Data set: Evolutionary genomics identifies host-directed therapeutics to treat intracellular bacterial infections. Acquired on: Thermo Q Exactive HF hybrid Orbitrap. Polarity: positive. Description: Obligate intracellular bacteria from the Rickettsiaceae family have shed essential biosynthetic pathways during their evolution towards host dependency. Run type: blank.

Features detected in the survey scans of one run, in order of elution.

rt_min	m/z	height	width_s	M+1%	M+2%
9.58	286.1815	2.4e5	3	-	-
9.58	142.0039	1.3e5	34	-	-
9.58	308.1633	9.8e4	3	-	-
9.59	123.1142	5.5e5	2	-	-
9.59	277.0696	1.6e5	4	-	-
9.59	214.9726	7.0e4	9	-	-
9.59	213.2120	6.9e4	4	-	-
9.60	133.0971	7.5e5	1	7	-
9.60	121.1242	9.4e4	2	-	-
9.61	116.0706	1.1e6	5	7	-
9.61	139.1348	4.7e5	3	-	-
9.61	122.1305	3.6e5	3	-	-
9.61	122.1083	2.4e5	3	-	-
9.61	115.0866	1.8e5	4	-	-
9.61	162.1230	1.2e5	2	-	-
9.61	184.1048	8.4e4	3	-	-
9.61	64.0159	6.2e5	8	-	-
9.61	184.0580	3.1e5	23	-	-
9.61	240.0658	7.4e4	2	-	-
9.63	132.1019	8.5e5	3	-	-
9.64	93.0738	8.9e5	7	-	-
9.64	107.0896	1.2e5	23	-	-
9.64	95.0492	5.2e5	9	-	-
9.64	226.1233	8.2e4	28	-	-
9.64	250.1776	6.3e4	8	-	-
9.65	142.9480	2.8e5	22	-	-
9.65	214.0702	1.9e5	3	-	-
9.65	214.1119	1.1e5	8	-	-
9.65	105.0447	7.9e4	11	-	-
9.66	152.0567	6.4e4	8	-	-
9.66	181.9882	3.0e5	24	9	-
9.66	164.9300	1.0e5	8	-	-
9.66	224.1849	6.7e4	2	-	-
9.68	214.0343	1.4e5	6	-	-
9.69	140.9617	1.3e5	20	-	-
9.70	95.0492	5.6e5	4	-	-
9.70	186.9809	5.4e5	7	-	-
9.70	236.9567	1.8e5	7	-	-
9.70	238.9072	1.1e5	8	-	-
9.70	174.9568	9.8e4	8	-	-
